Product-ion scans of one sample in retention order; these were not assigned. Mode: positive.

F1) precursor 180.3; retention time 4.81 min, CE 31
30-100%: 134.2,133.2 | 5-30%: 135.1,163.1,162.0 | 0-5%: 132.1,161.1,152.1

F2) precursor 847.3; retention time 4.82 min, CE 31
30-100%: 833.1,830.6,800.2,829.3,825.4,801.5,604.9,639.8,828.2,810.6,617.0,814.9 | 5-30%: 826.1,817.9,570.6,457.2,759.3,841.8,845.7,337.1,749.7,611.9

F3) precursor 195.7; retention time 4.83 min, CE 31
30-100%: 164.1,163.1,177.1 | 5-30%: 151.1,178.0,167.1,149.2,154.1 | 0-5%: 89.1,153.1,137.2,179.0,133.1,150.1,168.1,152.1,121.2,139.1,134.1,135.1,125.0,181.2

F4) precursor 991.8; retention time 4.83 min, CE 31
30-100%: 973.6,943.8,974.6,863.8 | 5-30%: 939.7,945.7,982.6,910.3,778.5,969.5,808.2,975.4,958.8,716.7,881.6,940.4,911.1,961.8,845.4,963.3,952.4,604.2

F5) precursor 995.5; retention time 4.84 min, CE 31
30-100%: 977.6,950.8,893.9,980.9,976.6 | 5-30%: 984.9,855.6,874.3,986.4,907.9,849.5,867.1,983.7,978.6,905.7,967.8,985.5,737.6,451.3,832.8,934.4,717.2

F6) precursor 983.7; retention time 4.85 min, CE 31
30-100%: 956.5,924.5,891.0,947.2,969.9,952.9,873.9 | 5-30%: 933.7,946.5,971.3,873.2,964.7,965.5,954.5,927.6,869.4,870.5,938.9,853.2,889.6,864.2,725.4

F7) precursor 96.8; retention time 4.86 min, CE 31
30-100%: 55.1,69.1,79.1 | 5-30%: 97.1 | 0-5%: 66.7

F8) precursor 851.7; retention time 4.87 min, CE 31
30-100%: 836.4,833.6,840.6,838.4,802.3,835.2 | 5-30%: 804.9,834.5,813.6,837.3,798.5,814.5,779.5,778.8,719.5,806.8,815.3,828.1,809.0,799.6,741.3,829.1

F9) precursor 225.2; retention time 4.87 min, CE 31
30-100%: 100.1 | 5-30%: 143.2 | 0-5%: 101.2,83.1,207.0

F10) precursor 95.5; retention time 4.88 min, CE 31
30-100%: 67.2 | 5-30%: 95.4,83.1,63.3

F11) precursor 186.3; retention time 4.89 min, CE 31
30-100%: 71.1,57.1,85.1,169.0 | 5-30%: 167.0,110.2,168.3,123.2,151.0,99.0,157.1,155.2,153.1 | 0-5%: 140.1,139.1,170.1,153.9,143.0,129.1,109.6,86.1,145.1

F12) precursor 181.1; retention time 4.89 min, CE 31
30-100%: 134.1,133.1 | 5-30%: 135.1,148.9 | 0-5%: 163.2,132.2,162.0

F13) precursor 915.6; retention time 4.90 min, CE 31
30-100%: 903.3,550.3,897.4,857.2,899.3,901.9,740.2,826.3,898.6,864.2,874.3,858.8 | 5-30%: 862.9,873.1,700.7,827.3,388.2,686.7,868.8,712.5,901.3,871.7

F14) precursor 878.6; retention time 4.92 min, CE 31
30-100%: 861.8 | 5-30%: 859.0,847.7,840.1,805.3,860.2,820.6,827.8,855.9,860.9,743.0,878.8,763.8,849.5,809.6,811.8,797.1,865.7,842.5,862.5 | 0-5%: 785.1,599.1

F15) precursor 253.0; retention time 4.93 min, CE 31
30-100%: 221.1,161.1,189.1,235.2,239.0 | 5-30%: 234.3,133.2,147.1,207.1,222.3,223.2,225.2,180.0,224.1,238.3 | 0-5%: 190.2,193.2,162.1,127.0,179.2,202.1,236.3

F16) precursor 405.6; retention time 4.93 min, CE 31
30-100%: 261.2,373.2,374.2,389.2,387.3,385.1,388.2,386.2,360.3,343.1,390.4 | 5-30%: 375.4,377.4,262.1,280.2,278.7,345.1,370.3,361.3,391.3,247.2,350.1

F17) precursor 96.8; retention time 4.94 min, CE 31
30-100%: 55.2,69.1,79.1 | 5-30%: 97.0 | 0-5%: 67.1

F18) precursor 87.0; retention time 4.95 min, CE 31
30-100%: 69.1 | 5-30%: 55.1 | 0-5%: 57.2,59.1

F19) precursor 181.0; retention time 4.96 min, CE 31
30-100%: 134.1,133.2 | 5-30%: 135.1,163.1,149.1 | 0-5%: 162.0,132.2,160.9

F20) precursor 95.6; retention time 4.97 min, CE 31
30-100%: 67.2,62.8 | 5-30%: 68.1,81.1

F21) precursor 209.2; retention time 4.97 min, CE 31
30-100%: 194.2,209.2 | 5-30%: 195.2

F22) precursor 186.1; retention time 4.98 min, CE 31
30-100%: 167.0,110.0,169.1,153.1,168.2 | 5-30%: 154.1,157.1,139.1,149.1,143.1,123.1,111.1,135.1,170.1,140.1,126.2,125.3,151.1 | 0-5%: 138.2,159.2,158.2,83.2

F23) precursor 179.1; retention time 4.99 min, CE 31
30-100%: 109.1,95.1,123.0 | 5-30%: 161.1,119.1,135.1,81.1,105.1,133.1,69.1,121.2,137.1,83.1,110.2 | 0-5%: 151.2,132.0,93.2,67.2,134.3,179.2,162.2,107.2

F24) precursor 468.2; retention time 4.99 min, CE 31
30-100%: 449.2,393.4,450.4,435.3,439.0,394.4,421.1,407.2,424.9,392.7 | 5-30%: 423.3,461.5,455.0,438.0,436.2,405.1,339.2,431.0,406.0,451.4,335.5,412.1

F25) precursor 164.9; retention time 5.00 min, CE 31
30-100%: 133.1 | 5-30%: 132.0 | 0-5%: 134.0

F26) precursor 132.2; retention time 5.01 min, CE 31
30-100%: 86.1 | 0-5%: 89.1

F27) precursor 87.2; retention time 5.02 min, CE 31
30-100%: 69.2,55.1 | 5-30%: 57.2

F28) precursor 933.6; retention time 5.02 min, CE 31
30-100%: 921.9,920.4,917.7,915.3,868.3,890.9,906.5 | 5-30%: 498.7,914.2,904.4,874.2,744.4,869.9,813.8,800.1,903.3,889.5,905.5,424.1,731.7,817.6,573.6

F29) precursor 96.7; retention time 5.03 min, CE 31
30-100%: 55.1,69.2,79.2 | 5-30%: 67.2 | 0-5%: 63.9

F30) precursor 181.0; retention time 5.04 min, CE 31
30-100%: 134.1,133.1 | 5-30%: 135.1,163.1,149.1 | 0-5%: 132.2,162.0,160.9

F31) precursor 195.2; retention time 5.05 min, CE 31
30-100%: 167.1 | 0-5%: 168.1,149.0,163.1

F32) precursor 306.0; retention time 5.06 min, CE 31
30-100%: 288.9,287.2 | 5-30%: 271.2,273.1,288.2,276.9,275.1,145.0,274.2,259.1,245.0,216.9,279.0,247.1,261.1,260.3,263.0,235.2 | 0-5%: 290.9,213.2,249.0,201.1

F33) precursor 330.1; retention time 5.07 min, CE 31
30-100%: 295.1 | 0-5%: 313.2

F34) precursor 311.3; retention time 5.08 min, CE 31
30-100%: 311.4,293.1,279.2 | 5-30%: 278.3,281.4,294.1,237.1,288.2,275.0,280.2,167.3,296.4,253.3,261.1,302.2,283.3 | 0-5%: 212.0,194.8,203.0,265.1,264.1,276.1

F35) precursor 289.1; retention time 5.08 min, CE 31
30-100%: 270.3 | 5-30%: 271.3,118.2,144.1 | 0-5%: 100.2

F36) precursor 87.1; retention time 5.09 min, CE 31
30-100%: 55.1,69.1 | 5-30%: 57.1 | 0-5%: 59.1,87.1

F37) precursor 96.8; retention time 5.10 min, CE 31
30-100%: 69.1,55.1,79.0 | 5-30%: 66.8,88.3 | 0-5%: 84.6,77.9,61.0

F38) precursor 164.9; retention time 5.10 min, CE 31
30-100%: 133.0 | 5-30%: 132.2 | 0-5%: 134.0

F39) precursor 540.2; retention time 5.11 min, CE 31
30-100%: 521.3,507.3,522.3,523.3,509.1,508.2,494.2,496.5 | 5-30%: 283.2,366.1,493.2,495.5,465.3,527.7,466.2,506.7,251.2,300.4,502.9,505.6,394.7,278.3

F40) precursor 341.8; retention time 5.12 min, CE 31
30-100%: 325.1 | 0-5%: 309.1,323.2,310.2

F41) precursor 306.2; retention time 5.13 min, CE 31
30-100%: 288.9 | 5-30%: 145.0 | 0-5%: 216.3,217.1

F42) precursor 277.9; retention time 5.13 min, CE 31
30-100%: 259.2,245.0,235.2,201.1,260.1,241.1,219.1 | 5-30%: 221.2,245.9,249.0,231.0,217.2,233.1,262.9,232.1,261.1,246.8,234.2,236.2,204.1,220.2,207.2

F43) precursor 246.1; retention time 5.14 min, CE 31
30-100%: 229.2,228.3,227.2 | 5-30%: 199.1,213.0,215.0,201.1,203.1,214.1,200.1,217.0,237.6,192.1,156.3,219.1,185.0,232.2,175.2,189.2 | 0-5%: 231.2,171.1,186.3

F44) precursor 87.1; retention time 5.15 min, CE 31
30-100%: 55.1,69.2 | 5-30%: 57.2 | 0-5%: 87.1

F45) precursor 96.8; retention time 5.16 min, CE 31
30-100%: 69.2,54.8,79.2 | 5-30%: 68.5,55.5,97.1

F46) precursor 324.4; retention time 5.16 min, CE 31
30-100%: 306.3,100.1 | 5-30%: 305.3,288.4,287.3,307.4,221.3,113.2,286.4,244.2,220.4,262.3,243.2,261.3,258.3,280.5,239.2,207.1 | 0-5%: 235.3,259.3,278.3,222.2

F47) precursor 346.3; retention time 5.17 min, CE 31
30-100%: 329.2,297.2,328.1 | 5-30%: 314.0,313.2,315.2,317.2,327.1,240.4,220.9,273.2,161.2,292.4,332.6,303.2,233.2,267.1,322.9,256.7,242.3,299.3,331.5

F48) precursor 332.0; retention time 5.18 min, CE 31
30-100%: 297.1 | 0-5%: 315.1,313.2,314.2,299.0,300.1

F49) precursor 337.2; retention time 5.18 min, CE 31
30-100%: 263.3,319.2,305.1 | 5-30%: 337.4,264.3,318.6,320.1,306.5,237.0,197.0,335.1,309.4,277.2,289.4,251.4,293.0,291.2,317.4,241.1,331.3 | 0-5%: 286.0,202.2

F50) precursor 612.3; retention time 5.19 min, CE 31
30-100%: 595.2,565.4 | 5-30%: 594.5,593.3,578.9,356.2,355.2,599.7,568.7,592.2,566.5,497.4,581.5,579.9,553.6,569.6,357.1,539.1,580.7,577.1,221.1,328.8

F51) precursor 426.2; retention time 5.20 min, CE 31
30-100%: 373.2 | 5-30%: 355.3,391.0 | 0-5%: 381.1,390.0

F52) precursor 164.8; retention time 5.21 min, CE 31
30-100%: 133.0,132.0 | 5-30%: 133.9 | 0-5%: 117.9

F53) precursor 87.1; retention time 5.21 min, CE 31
30-100%: 55.1,69.2 | 5-30%: 57.2

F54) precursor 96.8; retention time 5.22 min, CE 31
30-100%: 55.2,79.2,69.1 | 5-30%: 67.2

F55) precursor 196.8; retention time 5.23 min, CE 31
30-100%: 179.2,178.1,164.0,165.0,167.1 | 5-30%: 124.1,147.0,169.2,137.1,151.1,154.2,123.1,141.2,153.1,168.1,152.1,161.1,138.3,150.2,109.2,95.1,136.3

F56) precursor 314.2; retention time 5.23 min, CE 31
30-100%: 179.1,204.9,281.1,295.1,149.0,285.0 | 5-30%: 296.2,206.0,297.2,238.9,283.1,257.0,282.2,269.1,271.2,253.1,267.1,287.0,255.2,231.1,180.2,258.3

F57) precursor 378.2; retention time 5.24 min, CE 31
30-100%: 360.9,289.1 | 5-30%: 145.1,216.9,144.5,288.4 | 0-5%: 215.9

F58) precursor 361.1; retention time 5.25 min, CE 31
30-100%: 343.1,361.3,329.1,332.8,330.8,287.3,290.4,345.2 | 5-30%: 300.0,302.2,327.4,355.1,317.2,289.1,315.2,333.5,304.1,316.0,341.1,249.2,297.3,271.4

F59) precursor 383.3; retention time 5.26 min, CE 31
30-100%: 383.5,365.1,366.1,253.5,271.0 | 5-30%: 352.1,145.9,292.8,284.9,256.9,340.1

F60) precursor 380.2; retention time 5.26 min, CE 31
30-100%: 362.0 | 5-30%: 290.0,361.3,289.1,145.0,217.8,216.7,146.0,363.1

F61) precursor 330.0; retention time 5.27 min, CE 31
30-100%: 311.1,297.1,283.1,301.1,287.2,285.0,299.1 | 5-30%: 244.1,286.2,312.1,253.0,298.2,330.3,313.1,171.0,305.2,282.1,319.3,293.2,300.1,251.2,275.0

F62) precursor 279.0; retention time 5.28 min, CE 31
30-100%: 204.9 | 5-30%: 149.0

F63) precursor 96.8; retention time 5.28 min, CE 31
30-100%: 55.1,79.2,69.1 | 5-30%: 68.2

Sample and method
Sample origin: Rattus norvegicus
Acquired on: Thermo Q Exactive Orbitrap
Method: positive mode, reversed phase C18-PFP
Material: brain tissue
Sample: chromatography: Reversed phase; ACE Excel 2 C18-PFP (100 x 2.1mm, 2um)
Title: Cocaine administration and withdrawal
